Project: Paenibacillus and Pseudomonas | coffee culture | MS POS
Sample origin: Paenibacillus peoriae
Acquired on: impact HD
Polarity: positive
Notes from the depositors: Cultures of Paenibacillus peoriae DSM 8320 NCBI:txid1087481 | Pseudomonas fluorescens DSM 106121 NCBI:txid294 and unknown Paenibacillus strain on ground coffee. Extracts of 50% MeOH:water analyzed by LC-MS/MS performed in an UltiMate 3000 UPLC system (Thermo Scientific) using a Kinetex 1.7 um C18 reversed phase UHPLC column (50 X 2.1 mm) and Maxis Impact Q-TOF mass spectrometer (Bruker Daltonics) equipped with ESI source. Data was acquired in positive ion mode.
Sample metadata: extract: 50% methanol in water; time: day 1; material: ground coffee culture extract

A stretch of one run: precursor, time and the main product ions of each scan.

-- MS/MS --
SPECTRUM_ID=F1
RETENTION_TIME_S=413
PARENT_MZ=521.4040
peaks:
(184.8604,27)
(346.7726,5)
(519.2564,260)
(519.3741,6)
(519.4064,7)
(521.4043,999)

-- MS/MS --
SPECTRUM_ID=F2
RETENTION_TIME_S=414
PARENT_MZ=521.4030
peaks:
(184.8551,9)
(519.2560,137)
(521.4031,999)

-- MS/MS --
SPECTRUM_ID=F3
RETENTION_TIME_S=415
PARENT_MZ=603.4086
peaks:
(104.9476,30)
(110.0169,47)
(184.8575,114)
(195.0558,43)
(237.0117,22)
(266.8726,28)
(322.9040,23)
(519.2581,473)
(520.2604,112)
(521.2601,42)
(521.4019,999)
(522.4082,275)
(523.4078,103)
(543.3856,345)
(544.3867,96)
(545.3864,30)
(600.4634,30)
(601.4555,77)
(601.5193,45)

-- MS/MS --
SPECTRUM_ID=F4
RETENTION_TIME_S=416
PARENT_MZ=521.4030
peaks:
(184.8584,122)
(195.0583,33)
(461.3259,18)
(518.4136,20)
(519.2559,868)
(519.3480,18)
(521.4030,999)

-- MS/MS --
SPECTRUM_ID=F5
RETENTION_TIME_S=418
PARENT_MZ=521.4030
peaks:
(104.9477,37)
(134.9639,30)
(182.8631,22)
(184.8589,113)
(195.0593,43)
(269.8471,24)
(337.0942,23)
(346.7769,27)
(357.2627,25)
(519.2572,999)
(521.4035,611)

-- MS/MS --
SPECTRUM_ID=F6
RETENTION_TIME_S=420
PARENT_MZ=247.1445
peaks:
(107.0166,226)
(124.0467,999)
(125.0451,65)
(148.0503,368)
(184.8585,194)
(185.8581,52)

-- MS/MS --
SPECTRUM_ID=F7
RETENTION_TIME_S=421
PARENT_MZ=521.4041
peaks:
(104.9508,21)
(184.8570,96)
(186.9661,53)
(346.7752,22)
(519.2571,999)
(521.4052,595)

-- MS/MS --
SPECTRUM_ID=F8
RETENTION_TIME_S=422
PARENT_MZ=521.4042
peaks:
(104.9490,30)
(128.9140,21)
(134.9645,22)
(184.8588,102)
(185.8570,22)
(186.9627,31)
(193.0539,22)
(242.8267,30)
(251.1093,23)
(311.0192,21)
(519.2584,999)
(519.3972,23)
(521.4045,847)

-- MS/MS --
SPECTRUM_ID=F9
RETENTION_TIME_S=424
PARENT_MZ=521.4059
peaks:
(184.8562,106)
(195.0585,58)
(519.2568,999)
(519.3549,21)
(519.3829,24)
(521.4028,345)

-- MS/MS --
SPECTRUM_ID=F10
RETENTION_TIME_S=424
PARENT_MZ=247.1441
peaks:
(104.9466,64)
(107.0165,98)
(124.0459,999)
(148.0511,168)
(149.0506,61)
(160.9829,55)
(165.0817,109)
(184.8582,329)

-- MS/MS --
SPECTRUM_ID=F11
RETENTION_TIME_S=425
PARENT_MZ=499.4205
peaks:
(115.0093,43)
(134.9644,55)
(156.9544,39)
(160.0417,999)
(160.9852,49)
(161.0435,60)
(184.8590,223)
(195.0571,70)
(415.3052,99)
(482.3936,37)
(497.2727,114)

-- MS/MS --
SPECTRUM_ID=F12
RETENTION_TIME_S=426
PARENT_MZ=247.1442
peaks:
(104.9480,103)
(107.0219,80)
(107.9207,67)
(124.0459,999)
(125.0491,84)
(148.0504,95)
(149.0511,59)
(162.9646,78)
(165.0815,116)
(184.8566,158)
(186.8612,49)

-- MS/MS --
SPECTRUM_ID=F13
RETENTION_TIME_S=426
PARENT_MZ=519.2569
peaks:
(134.9655,32)
(175.0016,25)
(184.8585,103)
(186.9689,33)
(195.0576,26)
(237.0120,22)
(399.0574,23)
(459.3824,18)
(517.2271,26)
(517.3821,19)
(517.4560,64)
(519.2571,999)

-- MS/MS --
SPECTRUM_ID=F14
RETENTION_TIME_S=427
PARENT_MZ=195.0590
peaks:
(83.0111,60)
(108.9965,31)
(110.0281,231)
(123.0019,159)
(138.0285,999)
(139.0312,57)
(195.0587,296)

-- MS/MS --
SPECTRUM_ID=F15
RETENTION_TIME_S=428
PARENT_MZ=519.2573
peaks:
(104.9466,57)
(107.9212,20)
(134.9651,22)
(175.0020,23)
(177.0531,17)
(184.8584,104)
(186.9650,26)
(195.0713,19)
(399.0533,22)
(517.2296,27)
(517.3823,32)
(519.2563,999)

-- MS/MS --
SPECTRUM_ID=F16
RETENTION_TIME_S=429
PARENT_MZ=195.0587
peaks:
(83.0109,64)
(108.9955,38)
(110.0280,222)
(123.0017,126)
(138.0285,999)
(139.0314,49)
(195.0588,308)

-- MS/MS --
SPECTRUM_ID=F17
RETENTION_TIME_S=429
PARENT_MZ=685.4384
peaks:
(156.9537,6)
(184.8598,7)
(186.9660,6)
(195.0571,10)
(284.7952,7)
(346.7778,8)
(446.7022,5)
(519.2605,28)
(520.2586,13)
(521.2625,6)
(682.5042,5)
(683.4468,6)
(683.5047,6)
(685.4374,999)

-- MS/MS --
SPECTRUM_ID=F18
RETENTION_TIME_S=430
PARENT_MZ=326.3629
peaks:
(104.9474,11)
(160.9855,52)
(161.9919,9)
(162.0143,10)
(162.9700,15)
(175.0049,12)
(184.8588,209)
(185.8613,15)
(186.1926,195)
(187.1953,18)
(266.8652,12)
(283.2443,77)
(284.2527,11)
(326.3631,999)

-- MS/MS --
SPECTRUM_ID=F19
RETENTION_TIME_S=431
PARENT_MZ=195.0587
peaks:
(83.0111,56)
(108.9965,37)
(110.0276,237)
(123.0021,146)
(138.0282,999)
(139.0325,46)
(195.0586,280)

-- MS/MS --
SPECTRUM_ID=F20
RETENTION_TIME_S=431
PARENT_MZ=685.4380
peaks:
(181.0517,6)
(184.8570,15)
(242.8283,5)
(346.7720,9)
(519.2560,36)
(520.2672,14)
(685.4380,999)

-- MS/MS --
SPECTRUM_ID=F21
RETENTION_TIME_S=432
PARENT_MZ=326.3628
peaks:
(72.0278,11)
(104.9470,16)
(120.9453,14)
(160.9858,71)
(162.9663,23)
(162.9976,13)
(182.8481,14)
(184.1760,40)
(184.8584,302)
(185.8620,22)
(186.1912,285)
(187.1983,31)
(283.2467,82)
(326.3634,999)

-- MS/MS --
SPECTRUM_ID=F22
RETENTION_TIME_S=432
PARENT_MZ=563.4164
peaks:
(120.9445,19)
(134.9656,33)
(137.0195,14)
(181.0584,12)
(184.8574,71)
(185.8557,19)
(281.2747,13)
(282.2586,129)
(283.2635,18)
(299.2841,38)
(309.3083,36)
(310.2954,138)
(327.3217,57)
(331.9202,15)
(449.2370,13)
(560.3938,17)
(560.4352,16)
(560.5189,140)
(561.2958,13)
(561.4062,23)
(561.5242,55)
(563.4162,999)

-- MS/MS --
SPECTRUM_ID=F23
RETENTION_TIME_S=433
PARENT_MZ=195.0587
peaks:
(68.9924,24)
(83.0114,48)
(108.9960,39)
(110.0281,242)
(123.0021,134)
(138.0284,999)
(139.0311,71)
(195.0579,312)

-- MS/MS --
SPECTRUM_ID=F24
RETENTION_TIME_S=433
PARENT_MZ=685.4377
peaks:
(100.0673,8)
(104.9474,11)
(134.9660,5)
(156.9527,6)
(160.9868,10)
(184.8588,11)
(185.8578,7)
(186.9659,5)
(266.8773,8)
(346.7727,9)
(519.2578,39)
(520.2537,9)
(549.4422,7)
(609.2944,5)
(683.4382,6)
(683.5302,6)
(685.4380,999)

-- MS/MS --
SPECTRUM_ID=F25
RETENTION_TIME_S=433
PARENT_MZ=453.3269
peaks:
(104.9472,48)
(120.9448,72)
(134.9636,25)
(160.9856,36)
(174.9979,29)
(181.0515,32)
(184.8576,82)
(186.9641,32)
(187.0060,27)
(188.0142,165)
(189.0192,45)
(200.8359,26)
(268.1057,24)
(286.9691,28)
(323.1317,24)
(375.1832,26)
(393.1947,27)
(453.3264,999)

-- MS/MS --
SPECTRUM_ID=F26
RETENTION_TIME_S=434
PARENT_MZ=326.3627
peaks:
(80.8984,14)
(104.9465,17)
(160.9856,70)
(162.9637,28)
(175.0015,12)
(184.1749,15)
(184.8583,204)
(185.8642,20)
(186.1916,248)
(186.8571,32)
(187.1921,21)
(283.2432,52)
(326.3629,999)

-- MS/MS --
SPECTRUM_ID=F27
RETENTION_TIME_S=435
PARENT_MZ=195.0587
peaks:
(83.0108,81)
(108.9959,48)
(110.0283,201)
(123.0019,142)
(138.0281,999)
(139.0322,41)
(195.0593,301)

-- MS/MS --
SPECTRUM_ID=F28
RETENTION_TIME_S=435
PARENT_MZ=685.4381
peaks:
(120.9468,6)
(160.9849,6)
(184.8574,16)
(346.7746,11)
(519.2552,34)
(520.2574,11)
(549.4348,12)
(683.3564,6)
(683.4666,6)
(685.4372,999)

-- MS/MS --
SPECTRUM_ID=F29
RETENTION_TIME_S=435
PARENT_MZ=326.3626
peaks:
(104.9499,14)
(156.9519,12)
(160.9844,88)
(161.9893,25)
(162.9617,30)
(163.0018,13)
(182.8663,25)
(184.1734,30)
(184.8586,286)
(185.8589,15)
(186.1916,240)
(187.1970,30)
(283.2411,69)
(284.2452,17)
(326.3627,999)

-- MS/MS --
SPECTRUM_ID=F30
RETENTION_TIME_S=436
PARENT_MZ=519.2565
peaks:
(134.9640,38)
(156.9525,21)
(160.9812,45)
(184.8596,112)
(224.9913,23)
(237.0086,27)
(242.8255,21)
(266.8752,20)
(399.0532,29)
(516.4364,22)
(519.2570,999)

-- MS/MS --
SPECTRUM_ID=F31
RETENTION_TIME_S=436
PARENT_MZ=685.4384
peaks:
(104.9483,6)
(134.9667,7)
(184.8594,21)
(346.7764,11)
(519.2552,21)
(520.2621,8)
(549.4386,22)
(550.4316,6)
(685.4380,999)

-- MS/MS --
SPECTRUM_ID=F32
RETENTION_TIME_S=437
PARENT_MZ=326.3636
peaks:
(104.9487,21)
(160.9846,68)
(162.9649,18)
(182.8651,16)
(184.1730,16)
(184.8583,189)
(185.8581,29)
(186.1919,215)
(187.1945,46)
(283.2439,54)
(326.3630,999)

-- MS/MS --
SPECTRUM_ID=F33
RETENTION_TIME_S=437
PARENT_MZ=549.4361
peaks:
(104.9468,43)
(134.9688,41)
(160.9839,22)
(175.0025,23)
(176.0327,33)
(184.8582,170)
(186.9628,22)
(237.0841,22)
(322.9081,21)
(346.7745,32)
(547.3402,27)
(547.3960,28)
(547.4763,21)
(549.4374,999)

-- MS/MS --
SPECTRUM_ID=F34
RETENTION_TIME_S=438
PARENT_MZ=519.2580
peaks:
(104.9475,58)
(120.9451,34)
(123.0014,23)
(134.9641,21)
(184.8598,120)
(186.9665,26)
(195.0562,17)
(205.0557,20)
(209.0538,20)
(242.8209,17)
(365.1810,21)
(399.0560,18)
(516.4351,27)
(517.2733,25)
(517.3757,41)
(519.2576,999)

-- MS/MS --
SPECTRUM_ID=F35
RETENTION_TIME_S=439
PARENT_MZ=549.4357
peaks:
(107.9237,146)
(118.9338,135)
(120.9436,112)
(134.9624,138)
(158.9677,110)
(160.0043,110)
(160.9867,126)
(162.0168,120)
(162.9636,174)
(184.8577,917)
(284.8013,151)
(323.1406,112)
(346.7734,116)
(399.0515,148)
(469.3007,108)
(547.2764,112)
(547.3129,113)
(547.3517,157)
(547.3902,157)
(549.4346,999)

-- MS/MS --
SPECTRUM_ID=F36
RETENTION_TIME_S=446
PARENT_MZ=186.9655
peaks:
(104.9480,999)
(145.0504,66)
(147.0326,167)
(171.0602,50)

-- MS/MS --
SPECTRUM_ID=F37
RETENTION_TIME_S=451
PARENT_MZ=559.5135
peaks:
(71.9285,24)
(134.9636,53)
(184.8586,114)
(186.9652,32)
(228.9611,35)
(237.0864,23)
(519.2493,24)
(557.4214,41)
(557.4898,62)
(559.5157,999)

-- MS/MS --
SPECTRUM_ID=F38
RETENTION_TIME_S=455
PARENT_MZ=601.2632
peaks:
(104.9481,41)
(122.9993,36)
(134.9649,61)
(156.9519,85)
(160.9836,69)
(176.0311,37)
(184.8587,159)
(228.9566,37)
(266.8835,50)
(343.2043,102)
(519.2558,999)
(520.2617,445)
(579.9192,36)
(599.4063,50)
(599.4604,68)
(599.5419,66)

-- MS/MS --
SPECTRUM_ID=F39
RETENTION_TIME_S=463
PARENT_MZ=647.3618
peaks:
(104.9451,6)
(120.9482,9)
(134.9644,7)
(175.0036,6)
(181.0537,8)
(184.8607,14)
(186.9584,7)
(195.0692,10)
(337.0869,10)
(608.4159,21)
(609.4240,12)
(644.4607,9)
(644.5680,10)
(645.3620,8)
(645.5349,9)
(647.3634,999)

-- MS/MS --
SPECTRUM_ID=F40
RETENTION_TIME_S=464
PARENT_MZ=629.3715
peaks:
(134.9633,67)
(160.9850,54)
(184.8567,57)
(186.9603,52)
(317.1970,44)
(342.1961,63)
(352.2262,42)
(626.4821,72)
(626.5225,51)
(627.3374,71)
(627.3839,61)
(627.5379,92)
(629.3723,999)

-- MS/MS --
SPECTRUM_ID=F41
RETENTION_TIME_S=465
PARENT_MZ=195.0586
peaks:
(83.0107,54)
(108.9949,45)
(110.0281,284)
(123.0024,112)
(138.0281,999)
(139.0305,37)
(195.0574,320)

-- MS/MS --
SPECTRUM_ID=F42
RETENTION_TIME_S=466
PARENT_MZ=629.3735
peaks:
(104.9456,56)
(132.9449,54)
(186.9649,55)
(295.1353,73)
(311.1356,65)
(313.2530,62)
(474.3034,123)
(531.4009,53)
(627.5493,87)
(629.3713,999)

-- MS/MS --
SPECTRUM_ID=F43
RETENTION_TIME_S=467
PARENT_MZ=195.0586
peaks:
(83.0107,60)
(110.0275,192)
(111.0326,23)
(123.0017,147)
(138.0286,999)
(139.0320,56)
(195.0597,269)

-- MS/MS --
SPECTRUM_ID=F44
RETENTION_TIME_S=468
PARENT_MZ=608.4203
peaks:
(104.9481,29)
(122.9998,28)
(174.9831,32)
(187.0014,27)
(282.2632,80)
(299.2902,31)
(310.2961,36)
(335.1695,43)
(579.9308,35)
(605.3798,27)
(605.4762,36)
(608.4185,999)

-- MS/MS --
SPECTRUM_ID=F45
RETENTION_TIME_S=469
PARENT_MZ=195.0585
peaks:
(83.0105,48)
(107.0291,36)
(108.9980,26)
(110.0275,324)
(123.0024,123)
(138.0281,999)
(139.0340,70)
(195.0585,400)

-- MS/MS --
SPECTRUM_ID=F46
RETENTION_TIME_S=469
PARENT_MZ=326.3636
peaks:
(80.8965,24)
(104.9507,24)
(134.9634,28)
(160.9838,140)
(161.9876,39)
(162.9623,103)
(184.8573,76)
(184.9501,21)
(186.1908,271)
(187.1957,34)
(283.2445,34)
(326.3627,999)

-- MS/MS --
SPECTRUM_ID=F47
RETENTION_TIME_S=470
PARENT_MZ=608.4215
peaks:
(104.9480,50)
(120.9469,18)
(123.0003,20)
(134.9639,20)
(176.0383,25)
(181.0537,29)
(184.8605,35)
(236.1096,21)
(282.2618,20)
(295.1273,22)
(310.2948,27)
(335.1647,26)
(341.1322,23)
(565.5699,21)
(605.3560,19)
(605.4238,38)
(605.4803,22)
(608.4194,999)

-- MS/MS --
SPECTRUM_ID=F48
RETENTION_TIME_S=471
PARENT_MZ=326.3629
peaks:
(104.9482,53)
(160.9856,102)
(162.9658,58)
(175.0021,20)
(176.0353,32)
(184.1735,57)
(184.8613,91)
(186.1928,246)
(187.1909,28)
(267.0982,21)
(283.2483,54)
(324.1486,24)
(326.3625,999)

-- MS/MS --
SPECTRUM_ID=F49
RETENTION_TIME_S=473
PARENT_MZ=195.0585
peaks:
(80.9938,23)
(83.0101,29)
(108.9975,30)
(110.0279,189)
(111.0295,30)
(123.0017,147)
(138.0284,999)
(139.0278,30)
(195.0587,274)

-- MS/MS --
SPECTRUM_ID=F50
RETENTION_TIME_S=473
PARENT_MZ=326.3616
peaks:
(104.9478,43)
(160.9844,197)
(162.0159,45)
(162.9639,76)
(162.9986,29)
(175.0049,40)
(184.1748,25)
(184.8586,183)
(185.8576,56)
(186.1927,296)
(187.1963,40)
(283.2402,27)
(284.2480,26)
(324.1659,24)
(326.3622,999)

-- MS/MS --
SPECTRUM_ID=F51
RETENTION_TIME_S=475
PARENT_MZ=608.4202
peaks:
(120.9459,27)
(134.9645,86)
(175.0027,26)
(176.0385,27)
(176.9815,32)
(186.9638,42)
(203.0350,27)
(282.2596,51)
(303.2128,22)
(310.3062,27)
(327.0821,34)
(605.4334,27)
(605.5456,23)
(606.4575,35)
(606.5454,35)
(608.4193,999)

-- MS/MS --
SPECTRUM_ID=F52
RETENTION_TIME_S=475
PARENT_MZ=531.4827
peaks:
(120.9469,53)
(134.9659,24)
(156.9508,19)
(160.9854,25)
(179.0355,21)
(184.8601,41)
(185.8611,18)
(186.9647,68)
(233.0575,15)
(268.9768,21)
(529.3835,15)
(531.4839,999)

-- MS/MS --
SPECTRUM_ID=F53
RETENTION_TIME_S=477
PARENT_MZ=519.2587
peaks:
(104.9479,24)
(134.9639,57)
(146.9691,17)
(156.9519,25)
(160.9845,25)
(175.0024,34)
(176.9808,26)
(184.8579,35)
(186.9652,43)
(233.0530,16)
(255.1038,18)
(357.1411,16)
(437.1878,18)
(461.2387,17)
(517.2953,42)
(517.3760,41)
(517.4581,17)
(519.2563,999)

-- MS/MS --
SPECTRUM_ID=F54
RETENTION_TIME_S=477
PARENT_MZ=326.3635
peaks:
(160.9854,116)
(162.9658,26)
(184.8587,164)
(186.1921,266)
(187.1948,63)
(223.0657,26)
(283.2395,38)
(326.3623,999)

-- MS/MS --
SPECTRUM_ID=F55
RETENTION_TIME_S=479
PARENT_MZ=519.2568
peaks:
(104.9487,104)
(134.9655,33)
(160.9878,34)
(175.0044,33)
(176.0318,24)
(176.9837,61)
(184.8571,39)
(186.9658,40)
(408.2080,22)
(437.2016,23)
(517.3654,39)
(519.2572,999)

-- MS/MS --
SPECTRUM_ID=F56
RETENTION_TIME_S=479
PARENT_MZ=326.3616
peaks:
(132.9474,23)
(160.9843,134)
(162.0178,36)
(162.9653,55)
(175.0033,34)
(184.1760,29)
(184.8553,38)
(186.1915,228)
(187.1975,56)
(324.1461,20)
(326.3624,999)

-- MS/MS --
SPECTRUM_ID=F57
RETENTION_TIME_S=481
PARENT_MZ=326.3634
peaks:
(104.9468,44)
(160.9848,180)
(162.9627,49)
(184.8558,151)
(186.1920,160)
(187.1966,29)
(283.2400,52)
(326.3627,999)

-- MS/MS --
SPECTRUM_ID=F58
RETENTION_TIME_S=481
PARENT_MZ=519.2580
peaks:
(104.9478,54)
(134.9635,33)
(160.9835,27)
(162.9689,38)
(163.0247,23)
(170.9735,22)
(175.0034,26)
(176.0317,29)
(181.0532,26)
(186.9638,30)
(235.0692,24)
(463.2055,21)
(517.3641,44)
(519.2571,999)

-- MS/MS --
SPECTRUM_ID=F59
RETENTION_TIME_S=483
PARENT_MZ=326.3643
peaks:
(104.9465,66)
(120.9444,28)
(132.9565,29)
(160.9844,215)
(162.0162,43)
(162.9659,89)
(175.0029,41)
(184.1777,31)
(184.8600,113)
(185.8602,33)
(186.1916,298)
(255.1022,28)
(283.2415,44)
(326.3637,999)

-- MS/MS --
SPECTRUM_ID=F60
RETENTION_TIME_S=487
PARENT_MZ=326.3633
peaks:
(123.0006,70)
(134.9659,41)
(156.9552,40)
(160.9844,229)
(162.9661,82)
(175.0032,39)
(184.1796,71)
(184.8585,141)
(186.1942,208)
(326.3634,999)

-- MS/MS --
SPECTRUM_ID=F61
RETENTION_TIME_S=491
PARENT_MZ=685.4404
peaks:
(685.4406,999)

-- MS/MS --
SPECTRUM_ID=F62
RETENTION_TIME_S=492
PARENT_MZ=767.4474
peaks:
(100.0669,54)
(102.0828,37)
(110.0170,43)
(685.4404,999)
(686.4431,383)
(687.4451,101)

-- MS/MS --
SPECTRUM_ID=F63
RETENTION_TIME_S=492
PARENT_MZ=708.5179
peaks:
(120.9451,31)
(134.9654,22)
(186.9643,25)
(196.9646,24)
(439.1921,83)
(440.1996,26)
(495.2626,702)
(496.2640,143)
(497.2711,25)
(551.3265,997)
(552.3337,365)
(553.3330,26)
(607.3951,999)
(608.3976,455)
(609.3938,96)
(663.4589,718)
(664.4625,329)
(665.4683,108)
(666.4689,25)
(708.5114,31)
